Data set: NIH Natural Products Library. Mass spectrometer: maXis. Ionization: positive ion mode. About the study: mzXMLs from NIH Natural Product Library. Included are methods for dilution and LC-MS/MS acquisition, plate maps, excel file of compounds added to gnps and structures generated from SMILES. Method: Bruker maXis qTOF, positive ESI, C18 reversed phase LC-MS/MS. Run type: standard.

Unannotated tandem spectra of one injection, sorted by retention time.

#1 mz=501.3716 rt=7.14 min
[501.3757, 100] [179.0754, 10] [184.8864, 9] [161.0228, 9] [307.9713, 8] [312.3106, 8] [223.1417, 7] [478.1076, 7] [251.0392, 7] [299.0705, 7] [450.3611, 7] [281.1397, 7] [484.7980, 7] [487.0443, 7] [492.8330, 6] [200.0779, 6] [270.2119, 6] [477.2550, 6].

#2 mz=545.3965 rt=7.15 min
[545.4011, 100] [458.9164, 38] [118.9290, 36] [155.0358, 35] [220.9811, 34] [259.0809, 33] [331.1183, 32] [432.9865, 32] [308.2473, 31] [125.0931, 30] [441.3885, 29] [114.0147, 28] [511.8352, 28] [161.1870, 26] [233.0213, 26] [263.1138, 25] [535.7110, 25] [164.9562, 25].

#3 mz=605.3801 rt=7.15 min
[603.4118, 100] [537.3925, 52] [539.3855, 22] [538.4068, 15] [179.1047, 14] [538.3940, 12] [221.0861, 12] [436.8633, 11] [251.9671, 11] [575.1436, 11] [602.3596, 11] [557.9616, 10] [545.3774, 9] [570.8652, 9] [317.7295, 8] [536.9601, 8] [589.5666, 8] [552.6618, 8].

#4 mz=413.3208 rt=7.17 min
[413.3223, 100] [411.2982, 11] [291.0464, 11] [157.0744, 10] [343.1552, 10] [396.4277, 10] [275.0522, 9] [256.8748, 8] [371.1532, 8] [379.1251, 5] [411.2336, 5] [371.1801, 3] [141.0259, 1].

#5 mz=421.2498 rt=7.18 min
[153.0593, 100] [135.0420, 49] [163.1562, 47] [171.0621, 40] [178.1708, 37] [142.0773, 33] [254.0658, 33].

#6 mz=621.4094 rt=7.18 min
[242.9574, 100] [619.4459, 79] [240.9522, 72] [409.1353, 56] [578.3382, 52] [539.3956, 52] [612.8625, 52] [579.3383, 48] [153.9742, 45] [182.9418, 43] [391.1314, 43] [409.1471, 41] [385.1751, 39] [401.1734, 39] [477.3328, 39] [190.9254, 38] [411.1478, 38] [537.3929, 38].

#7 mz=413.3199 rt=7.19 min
[413.3244, 100] [301.2287, 11] [365.9491, 11] [283.1954, 10] [353.2269, 10] [173.0410, 9] [360.8347, 8] [376.8343, 8] [349.2655, 8] [159.8453, 8] [338.1849, 7] [393.1888, 6] [267.8155, 5] [156.9846, 3] [258.7123, 1].

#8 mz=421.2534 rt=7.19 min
[153.0570, 100] [364.1770, 44] [135.0469, 40] [361.2507, 35] [125.0551, 33] [120.0166, 28] [171.0667, 26] [383.2362, 23] [184.8906, 23] [213.1096, 18] [130.9135, 12].

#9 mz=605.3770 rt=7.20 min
[537.3947, 100] [603.4106, 73] [538.3992, 17] [544.7216, 16] [562.3559, 16] [298.3512, 16] [494.7342, 16] [191.0354, 15] [403.2969, 15] [537.3423, 15] [251.1429, 14] [252.9662, 14] [277.9116, 14] [335.2048, 13] [539.3985, 13] [282.2818, 12] [322.8583, 12] [436.6506, 12].

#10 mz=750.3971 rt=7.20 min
[709.3941, 100] [693.3533, 41] [537.3916, 40] [711.3780, 36] [695.3422, 34] [240.9534, 33] [710.3890, 32] [712.3774, 26] [503.4624, 26] [710.3744, 26] [311.2910, 23] [331.1396, 23] [156.9372, 22] [333.0587, 22] [694.3617, 22] [329.7503, 22] [578.3405, 21] [442.2917, 21].

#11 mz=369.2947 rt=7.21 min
[369.2986, 100] [312.1487, 52] [268.2687, 50] [158.9835, 34] [158.9610, 33] [173.1250, 28] [363.2778, 28] [226.1247, 27] [285.0039, 19] [283.2527, 18].

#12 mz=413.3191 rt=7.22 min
[229.1245, 100] [371.1727, 88] [297.2765, 83] [289.0875, 75] [352.3600, 63] [408.4176, 30].

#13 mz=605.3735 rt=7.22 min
[537.3954, 100] [538.3846, 49] [603.4080, 49] [539.3906, 34] [219.0989, 20] [233.0213, 20] [158.9610, 19] [206.9718, 19] [541.4105, 19] [451.8828, 18] [282.2821, 17] [323.2199, 17] [602.4620, 17] [101.0649, 17] [233.9610, 16] [253.8536, 15] [385.1872, 15] [142.9375, 14].

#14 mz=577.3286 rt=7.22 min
[242.9582, 100] [226.9635, 58] [575.3665, 56] [372.1819, 52] [512.4026, 47] [240.9523, 46] [222.9604, 44] [475.5737, 40] [540.3367, 39] [330.8684, 37] [171.9433, 36] [271.1483, 36] [410.1667, 36] [575.4222, 36] [557.9944, 36] [412.1790, 34] [287.1483, 32] [521.3347, 32].

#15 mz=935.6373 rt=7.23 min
[537.3974, 100] [421.2196, 76] [421.2555, 66] [424.1527, 62] [184.8827, 55] [531.1921, 55] [388.7932, 54] [425.2313, 48] [737.0248, 45] [677.4499, 44] [239.1466, 41] [153.0496, 40] [209.1248, 40] [216.9301, 40] [361.9626, 40] [184.9287, 39] [226.9455, 39] [755.7511, 39].

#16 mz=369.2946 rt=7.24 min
[324.3338, 100] [203.1073, 73] [222.2656, 15].

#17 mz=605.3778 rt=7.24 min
[537.3929, 100] [538.4087, 68] [603.4012, 54] [517.9638, 39] [146.9414, 33] [282.2855, 31] [190.9367, 29] [265.9728, 29] [602.4965, 29] [538.3308, 26] [164.9843, 25] [331.8032, 25] [591.4045, 24] [539.3889, 23] [603.4474, 23] [537.6153, 22] [510.3549, 22] [537.3108, 20].

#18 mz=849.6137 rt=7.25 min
[537.3942, 100] [538.4006, 61] [539.3952, 23] [337.1101, 18] [329.2158, 14] [807.9971, 10] [537.0432, 9] [143.0171, 9] [266.9631, 8] [521.9940, 8] [537.3062, 8] [330.7382, 8] [575.1627, 8] [338.2476, 8] [335.2195, 7] [182.8936, 7] [337.1832, 7] [500.1237, 7].

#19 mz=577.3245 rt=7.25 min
[242.9598, 100] [575.4228, 91] [240.9557, 74] [409.1509, 72] [226.9396, 62] [282.2722, 54] [243.9629, 52] [574.8430, 48] [188.9512, 45] [149.0090, 44] [170.9374, 43] [507.8805, 43] [222.9449, 41] [489.3751, 40] [168.9293, 39] [189.8080, 39] [372.9888, 39] [312.3282, 38].

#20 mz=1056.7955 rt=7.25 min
[537.3958, 100] [538.3992, 98] [539.3994, 64] [540.4012, 19] [541.3959, 6] [537.0602, 2] [537.4958, 2] [518.1858, 1] [101.1170, 1] [371.2131, 1] [398.2730, 1] [335.2417, 1] [542.3931, 1] [542.6416, 1] [539.5057, 1] [543.8819, 1] [400.3053, 1] [467.9268, 1].

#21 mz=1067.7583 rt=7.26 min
[553.3657, 100] [554.3674, 87] [555.3576, 60] [538.4096, 31] [552.4303, 29] [260.8685, 26] [206.8145, 24] [344.8834, 22] [527.0812, 21] [572.2549, 21] [129.9839, 21] [313.1907, 21] [537.3885, 21] [544.5600, 21] [301.1912, 20] [553.1488, 20] [226.9487, 19] [555.1212, 19].

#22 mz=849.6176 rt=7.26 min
[537.3924, 100] [143.0199, 60] [538.4007, 50] [539.3965, 43] [496.7957, 32] [540.4140, 32] [108.1149, 29] [329.2283, 28] [177.9666, 25] [184.8855, 25] [283.2763, 25] [417.7622, 25] [663.4742, 25] [391.7897, 24] [280.0396, 24] [387.2018, 24] [256.9805, 23] [397.3245, 23].

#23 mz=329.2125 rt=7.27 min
[162.9355, 100] [180.9447, 93] [116.9255, 55] [182.9437, 53] [301.0634, 47] [153.0177, 41] [220.9843, 41] [204.9814, 38] [222.9942, 38] [134.9399, 37] [218.9965, 37] [261.0300, 37] [132.0022, 37] [156.9998, 35] [192.9607, 35] [158.9711, 34] [218.9810, 33] [142.9828, 33].

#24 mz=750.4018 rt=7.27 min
[709.3726, 100] [711.3798, 43] [710.3837, 40] [537.3998, 20] [712.3945, 17] [695.3474, 16] [693.3481, 16] [333.0721, 15] [610.8795, 14] [388.2051, 14] [251.0866, 13] [397.8046, 13] [653.3146, 13] [694.3670, 12] [679.4566, 12] [395.8025, 12] [636.2903, 12] [344.1409, 11].

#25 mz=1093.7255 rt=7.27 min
[577.3377, 100] [579.3358, 53] [409.1527, 37] [411.1530, 27] [578.3312, 25] [242.9609, 25] [240.9613, 19] [580.3511, 16] [580.3176, 14] [581.3243, 14] [573.1790, 13] [538.3975, 11] [582.3149, 10] [356.8578, 10] [537.3986, 10] [783.8358, 9] [577.4085, 9] [537.3637, 9].

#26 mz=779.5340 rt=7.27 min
[779.5364, 100] [537.3989, 66] [399.2133, 57] [226.9517, 55] [777.6017, 55] [262.1172, 52] [403.1418, 51] [777.4963, 48] [452.1709, 45] [579.3135, 42] [648.4167, 42] [607.1368, 41] [777.5351, 41] [717.5685, 38] [538.4013, 37] [539.3983, 35] [573.3553, 34] [264.0736, 33].

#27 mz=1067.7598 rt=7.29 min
[553.3708, 100] [553.2618, 33] [554.3763, 25] [538.3951, 18] [537.4001, 16] [555.3687, 15] [551.4114, 14] [552.2545, 12] [226.9604, 12] [245.0302, 11] [265.9558, 11] [506.2264, 10] [414.7812, 10] [532.6931, 9] [329.2231, 9] [388.8795, 9] [222.9781, 8] [449.4279, 8].

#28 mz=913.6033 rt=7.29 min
[399.2096, 100] [400.2093, 32] [401.2174, 18] [537.3948, 18] [309.8777, 12] [369.2196, 12] [608.3286, 11] [324.2476, 11] [621.8235, 11] [129.9815, 10] [156.1454, 10] [398.2450, 10] [232.1804, 9] [311.1262, 9] [368.2145, 9] [401.3012, 9] [540.4244, 9] [268.8492, 9].

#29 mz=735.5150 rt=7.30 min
[248.1149, 100] [237.0734, 76] [328.9270, 76] [522.7715, 76] [537.4073, 74] [220.1282, 72] [274.8511, 72] [198.1848, 69] [392.8142, 69] [603.4246, 69] [184.8826, 66] [537.3704, 64] [251.0927, 62] [331.1217, 62] [538.3951, 62] [673.4564, 60] [285.1382, 59] [731.6258, 57].

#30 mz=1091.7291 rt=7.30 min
[577.3317, 100] [578.3369, 53] [579.3375, 43] [240.9590, 37] [409.1414, 35] [580.3452, 28] [411.1395, 27] [410.1431, 17] [242.9622, 15] [412.1506, 13] [239.9628, 12] [581.3470, 10] [539.3839, 9] [545.3865, 9] [497.3365, 8] [312.7467, 8] [575.4583, 8] [531.2103, 8].

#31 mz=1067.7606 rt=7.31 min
[553.3698, 100] [554.3706, 45] [554.2556, 29] [551.4079, 23] [556.3727, 21] [555.3712, 15] [537.4031, 12] [483.7502, 12] [381.7762, 11] [386.2068, 11] [259.9781, 10] [553.4236, 10] [593.5349, 10] [184.8796, 10] [419.1699, 10] [600.7816, 10] [963.7022, 10] [284.8959, 10].

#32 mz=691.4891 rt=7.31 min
[691.4945, 100] [538.3943, 23] [537.3734, 20] [305.2315, 14] [179.0005, 14] [373.1649, 12] [386.0894, 12] [261.0382, 12] [605.4287, 12] [479.2481, 11] [329.1071, 11] [184.8904, 11] [478.7510, 10] [517.2654, 10] [525.1808, 10] [689.4680, 10] [311.2893, 10] [441.7013, 10].

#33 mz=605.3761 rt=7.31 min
[537.3915, 100] [538.3893, 70] [603.3986, 66] [543.3537, 35] [270.9382, 33] [540.3959, 33] [211.0891, 28] [218.1127, 26] [603.4501, 25] [184.8932, 25] [319.8361, 23] [362.2309, 23] [601.5478, 23] [278.7149, 22] [540.3635, 22] [541.6273, 22] [321.9396, 21] [539.4108, 21].

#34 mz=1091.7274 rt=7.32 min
[577.3345, 100] [579.3310, 53] [409.1447, 43] [578.3322, 30] [580.3366, 22] [240.9572, 19] [537.3809, 13] [242.9717, 12] [346.8073, 10] [161.9786, 10] [409.2379, 10] [186.8958, 9] [511.2130, 9] [354.1512, 8] [394.4801, 8] [537.4250, 8] [410.1573, 8] [378.8961, 8].

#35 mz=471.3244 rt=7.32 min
[172.1164, 100] [385.1905, 92] [109.1103, 90] [193.0432, 90] [273.2198, 88] [237.0700, 78] [301.1456, 76] [199.1468, 74] [370.3673, 74] [222.9095, 72] [469.2398, 70] [321.0475, 64] [197.1129, 56] [249.1533, 56].

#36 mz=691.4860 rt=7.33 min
[691.4948, 100] [213.1678, 22] [255.1234, 21] [333.1201, 17] [445.1384, 17] [121.1006, 16] [507.0909, 16] [141.9587, 14] [247.0125, 14] [294.8619, 14] [267.1125, 13] [417.2085, 13] [200.9543, 12] [539.4160, 12] [305.2248, 12] [399.2026, 11] [689.9391, 11] [159.1190, 11].

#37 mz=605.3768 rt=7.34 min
[537.3939, 100] [538.4003, 43] [539.3801, 36] [603.4429, 32] [329.1254, 31] [543.3825, 23] [519.3820, 22] [346.3629, 20] [207.1091, 19] [250.9759, 19] [251.0768, 18] [390.1717, 18] [121.1050, 17] [144.0795, 17] [521.1798, 16] [335.2668, 16] [477.2937, 16] [523.1673, 16].

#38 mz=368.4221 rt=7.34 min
[368.4267, 100] [284.3052, 24] [324.3391, 24] [171.0127, 18] [219.8654, 16] [285.0104, 15] [275.3231, 14].

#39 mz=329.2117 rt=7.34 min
[220.9786, 100] [162.9406, 88] [240.2711, 59] [210.9708, 47] [118.9246, 45] [167.0459, 45] [216.9942, 43] [195.0701, 42] [259.0358, 42] [217.0355, 41] [134.9380, 40] [190.9447, 40] [172.0397, 39] [175.0339, 39] [202.9681, 38] [194.9340, 38] [144.9360, 36] [182.9445, 36].

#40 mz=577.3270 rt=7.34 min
[240.9621, 100] [577.3281, 63] [170.9398, 53] [409.1469, 44] [152.9634, 39] [222.9462, 38] [540.8499, 38] [197.0740, 37] [575.4041, 37] [331.1723, 36] [189.0709, 35] [126.0631, 34] [242.9648, 34] [242.1505, 31] [162.9605, 30] [188.9423, 30] [186.9538, 30] [422.2279, 30].

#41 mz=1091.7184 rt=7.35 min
[579.3311, 100] [577.3332, 86] [240.9615, 41] [578.3351, 40] [409.1488, 32] [242.9568, 29] [410.1490, 21] [537.3936, 20] [580.3425, 13] [535.7934, 12] [580.2971, 12] [259.9880, 11] [384.8003, 10] [409.2222, 10] [222.9513, 9] [574.4750, 9] [578.3981, 9] [255.2251, 8].

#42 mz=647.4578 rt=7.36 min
[377.6583, 100] [610.6483, 91] [602.0570, 86] [537.3977, 83] [577.3846, 83] [614.4018, 79] [562.4040, 78] [132.9896, 76] [154.1326, 67] [195.0454, 67] [645.8699, 67] [585.4760, 64] [605.0397, 64] [421.2026, 62] [411.3150, 60] [293.1491, 59] [149.0601, 55] [535.3336, 55].

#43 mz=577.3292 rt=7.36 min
[240.9633, 100] [168.9422, 62] [409.1503, 57] [241.9697, 42] [107.0723, 37] [123.0844, 37] [234.9120, 35] [166.9742, 34] [417.8069, 32] [112.8425, 31] [573.3409, 31] [170.9386, 29] [410.1426, 29] [411.1369, 29] [497.0752, 29] [203.1045, 28] [575.3908, 28] [186.9398, 27].

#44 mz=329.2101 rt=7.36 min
[134.9419, 100] [118.9258, 61] [184.9383, 50] [164.9385, 47] [181.0304, 44] [104.9065, 43] [252.9799, 43] [144.9424, 42] [158.9811, 41] [180.9426, 41] [188.1391, 41] [162.9320, 40] [207.9781, 39] [283.1356, 38] [116.9277, 38] [209.0300, 36] [135.9786, 33] [152.9537, 33].

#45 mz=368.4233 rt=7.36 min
[368.4257, 100] [246.2907, 25] [136.9155, 21] [130.1655, 21] [195.1316, 19] [366.2658, 19] [186.8990, 18] [242.0115, 16] [209.9432, 14] [244.0811, 14] [184.8909, 10].

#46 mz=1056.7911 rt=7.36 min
[538.4000, 100] [537.3956, 90] [539.3985, 40] [540.3979, 12] [541.3999, 3] [537.2786, 2] [369.2081, 2] [370.2100, 1] [537.0394, 1] [543.8811, 1] [538.5302, 1].

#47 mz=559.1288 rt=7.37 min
[533.2449, 100] [389.2567, 94] [178.1179, 78] [113.1408, 68] [308.2964, 65] [301.1566, 63] [376.9122, 63] [282.2856, 62] [134.0890, 60] [527.2046, 56] [266.0145, 54] [374.2045, 52] [387.1744, 51] [493.2575, 46] [216.9273, 43] [439.3463, 41] [543.2927, 38] [178.1737, 24].

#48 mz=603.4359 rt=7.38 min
[603.4438, 100] [537.3909, 68] [292.1604, 17] [538.3900, 17] [517.3675, 12] [129.9930, 11] [459.7738, 11] [540.3738, 11] [213.0024, 11] [441.2840, 11] [201.1238, 10] [392.2782, 10] [203.8256, 10] [195.0537, 10] [240.1665, 10] [295.8918, 10] [362.9214, 10] [470.3624, 10].

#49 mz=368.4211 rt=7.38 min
[184.8935, 100] [277.6996, 98] [283.0384, 98] [216.9243, 87] [121.1051, 74] [254.1645, 72] [262.9976, 61] [180.0275, 54] [214.2708, 9].

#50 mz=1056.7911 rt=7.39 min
[538.3994, 100] [537.3958, 97] [539.3971, 45] [540.3990, 12] [541.4050, 3] [539.2996, 1].

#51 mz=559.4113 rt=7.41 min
[513.3626, 100] [174.0952, 91] [557.8298, 89] [557.5054, 87] [506.4594, 85] [449.8964, 83] [293.8547, 80] [327.2039, 78] [508.7148, 76] [223.2130, 70] [447.2323, 70] [316.1313, 63] [436.4181, 63] [419.2072, 61] [370.2261, 52] [506.4011, 48] [556.4580, 43] [557.1108, 24].

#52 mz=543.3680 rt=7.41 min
[540.3951, 100] [540.8510, 97] [540.3604, 92] [162.9372, 61] [236.9467, 60] [273.1248, 60] [331.1327, 60] [270.9798, 58] [279.1608, 56] [178.9422, 55] [287.0605, 52] [231.9894, 51] [182.9382, 49] [218.9751, 48] [205.9663, 46] [221.1600, 46] [306.9765, 46] [221.9985, 44].

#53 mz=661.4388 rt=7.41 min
[661.4446, 100] [399.2187, 21] [551.1793, 20] [596.3806, 20] [333.1094, 20] [275.0194, 19] [416.4367, 19] [379.3346, 19] [430.3192, 19] [113.0561, 18] [197.9356, 18] [218.9722, 17] [335.2816, 17] [581.3459, 17] [242.9597, 17] [643.4690, 16] [555.3974, 15] [110.9728, 15].

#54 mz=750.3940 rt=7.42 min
[709.3793, 100] [711.3678, 39] [693.3492, 39] [710.3918, 37] [694.3407, 17] [333.0586, 17] [695.3924, 15] [712.3806, 15] [265.1871, 15] [236.1519, 14] [283.7050, 14] [366.1474, 14] [317.0698, 13] [478.2859, 13] [393.0826, 12] [251.0990, 12] [663.4480, 12] [340.1425, 11].

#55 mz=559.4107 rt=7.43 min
[301.2131, 100] [559.4073, 59] [473.3326, 24] [206.0366, 22] [299.0740, 22] [308.2683, 20] [545.4427, 18] [253.1407, 18] [302.2129, 18] [474.3507, 18] [237.1472, 18] [273.0527, 18] [557.4353, 18] [419.9780, 17] [438.3997, 17] [464.3388, 15] [517.3435, 14] [544.3973, 14].

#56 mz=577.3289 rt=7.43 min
[240.9609, 100] [302.2179, 91] [242.9606, 82] [574.4470, 81] [170.9357, 62] [186.9490, 57] [536.8403, 53] [241.9650, 52] [575.3442, 43] [301.2011, 42] [457.2679, 40] [411.1398, 39] [301.2149, 37] [182.8586, 36] [409.1462, 34] [429.3415, 34] [143.0137, 33] [342.2714, 33].

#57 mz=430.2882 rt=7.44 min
[427.3303, 100] [311.2964, 93] [318.1589, 49] [413.1132, 49] [430.2947, 49] [283.2059, 44] [428.3386, 43] [427.2902, 42] [428.3618, 42] [428.1862, 40] [398.1738, 39] [428.3070, 35] [231.0054, 34] [333.1678, 31] [150.0897, 27].

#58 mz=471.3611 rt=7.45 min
[471.3650, 100] [280.1993, 12] [339.1668, 12] [131.1027, 12] [362.1933, 12] [250.0621, 11] [342.0797, 10] [200.9234, 10] [426.1881, 10] [455.3503, 10] [469.3053, 9] [194.1679, 9] [406.1201, 8] [221.1009, 8] [306.1367, 8] [97.0714, 7] [392.2465, 7] [172.1166, 7].

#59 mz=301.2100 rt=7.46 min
[123.0843, 100] [193.9793, 73] [212.2436, 59].

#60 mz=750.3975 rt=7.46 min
[709.3848, 100] [710.3792, 40] [711.3817, 33] [693.3474, 23] [747.5117, 18] [693.3972, 17] [279.0876, 16] [333.0671, 15] [199.1331, 15] [396.1705, 13] [579.3323, 13] [694.3117, 13] [283.2593, 13] [331.1544, 13] [531.9218, 13] [654.3136, 13] [654.3696, 13] [691.0012, 13].

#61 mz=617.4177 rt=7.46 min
[409.1456, 100] [240.9573, 97] [577.3333, 71] [242.9560, 61] [168.9368, 43] [198.9618, 32] [172.9391, 31] [196.9540, 31] [240.9968, 29] [578.3290, 29] [534.3574, 28] [424.1731, 27] [181.9500, 27] [197.1356, 27] [208.9723, 26] [236.8161, 26] [241.9628, 26] [203.0262, 25].

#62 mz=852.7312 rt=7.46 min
[537.3879, 100] [329.2094, 60] [143.0132, 53] [161.0228, 46] [538.4089, 45] [163.0203, 40] [339.2993, 39] [339.2072, 38] [201.8583, 35] [337.1063, 34] [122.8813, 33] [181.0838, 33] [324.2513, 33] [343.1334, 32] [371.1497, 31] [185.8826, 31] [184.8962, 29] [339.1228, 29].

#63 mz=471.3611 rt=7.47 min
[471.3662, 100] [314.7243, 19] [172.1161, 18] [443.1711, 18] [362.2047, 16] [422.3997, 14] [244.0559, 13] [454.4585, 12] [469.3919, 12] [399.4373, 12] [469.3481, 12] [319.1320, 11] [417.0052, 11] [129.9815, 11] [332.8260, 10] [469.3050, 10] [147.1174, 9] [250.0780, 9].

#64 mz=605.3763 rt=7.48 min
[537.3910, 100] [538.3965, 43] [539.4002, 24] [603.4215, 21] [343.0815, 16] [361.0806, 15] [231.2078, 14] [460.3283, 14] [142.9398, 13] [569.3488, 13] [217.9954, 13] [300.3658, 13] [335.1867, 13] [603.3119, 12] [109.1000, 12] [171.0960, 12] [215.0812, 11] [439.3791, 11].

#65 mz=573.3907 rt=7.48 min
[573.3978, 100] [240.9646, 36] [409.1421, 30] [297.2797, 23] [468.9084, 23] [241.9678, 22] [133.1065, 21] [409.1698, 21] [152.9491, 20] [302.1968, 19] [527.3831, 19] [570.3227, 17] [235.0642, 17] [425.1407, 17] [303.8355, 16] [428.2282, 16] [184.8906, 15] [498.7888, 15].

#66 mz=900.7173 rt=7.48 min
[537.3993, 100] [175.1534, 67] [538.3929, 63] [121.0947, 53] [137.0970, 47] [211.1663, 47] [181.1590, 39] [97.0635, 34] [134.0312, 33] [107.0889, 32] [190.1342, 32] [158.9734, 31] [227.1845, 31] [95.0873, 31] [100.0748, 31] [228.1966, 31] [388.2829, 31] [119.0809, 29].

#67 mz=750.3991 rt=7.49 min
[709.3828, 100] [693.3481, 35] [711.3815, 29] [710.3807, 23] [712.3828, 19] [236.1702, 13] [539.4021, 13] [233.2308, 12] [695.3438, 12] [242.9751, 11] [439.7880, 11] [236.1365, 10] [505.2012, 10] [222.1140, 10] [244.0124, 9] [289.3478, 9] [522.2147, 9] [677.3250, 9].

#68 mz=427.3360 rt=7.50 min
[427.3403, 100] [161.8497, 14] [311.3195, 14] [324.3302, 13] [284.0941, 12] [421.7214, 11] [399.3024, 11] [380.4287, 10] [197.0714, 10] [199.0854, 9] [409.2306, 9] [311.2844, 8] [357.1133, 8] [425.2766, 8] [423.7142, 6] [421.1044, 4].

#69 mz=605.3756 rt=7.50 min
[537.3977, 100] [538.3998, 70] [351.8335, 23] [429.8034, 21] [180.9500, 19] [539.4054, 19] [228.9950, 18] [439.1251, 17] [272.1686, 17] [331.1690, 17] [539.3657, 16] [510.1885, 16] [343.3326, 15] [283.2527, 15] [437.0380, 15] [170.1083, 14] [220.9737, 14] [353.2461, 13].

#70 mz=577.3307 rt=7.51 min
[240.9594, 100] [242.9590, 58] [148.9191, 42] [186.9491, 41] [123.1197, 39] [465.2698, 38] [575.4099, 38] [347.2566, 37] [371.1652, 35] [575.3250, 35] [411.1458, 35] [168.9344, 34] [577.3376, 34] [410.1612, 31] [574.4092, 31] [115.0179, 30] [181.7943, 30] [138.8810, 29].

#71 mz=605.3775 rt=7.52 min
[537.3927, 100] [538.4009, 86] [539.4057, 34] [483.3708, 29] [149.0966, 24] [603.4163, 23] [543.3857, 20] [517.3718, 17] [230.9208, 16] [541.4990, 16] [180.9421, 15] [605.3855, 15] [537.7172, 15] [593.3037, 15] [284.0775, 14] [537.2972, 14] [540.3813, 14] [281.2100, 14].

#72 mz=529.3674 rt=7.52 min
[143.0151, 100] [218.0222, 84] [408.2089, 84] [292.0121, 82] [123.1154, 79] [105.0024, 75] [129.0417, 75] [158.9661, 72] [235.0829, 72] [346.2265, 72] [320.2749, 62] [422.1755, 61] [132.0754, 59] [426.2995, 56] [128.9535, 54] [140.1388, 54] [155.0606, 51] [391.8535, 49].

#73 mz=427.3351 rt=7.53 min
[147.1201, 100] [246.1097, 96] [311.2907, 92] [174.9842, 90] [379.1684, 81] [424.2063, 69] [188.9235, 67] [386.2664, 62] [236.1308, 56] [239.1314, 56] [381.3185, 33] [222.1055, 25].

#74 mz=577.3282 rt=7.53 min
[240.9603, 100] [242.9570, 58] [575.4050, 40] [184.8855, 22] [222.9487, 22] [554.0106, 20] [242.9972, 20] [574.4106, 18] [168.9403, 18] [577.3238, 17] [119.9057, 16] [186.9494, 16] [178.9344, 14] [113.0562, 14] [295.1563, 14] [409.1523, 14] [216.9508, 13] [407.2122, 13].
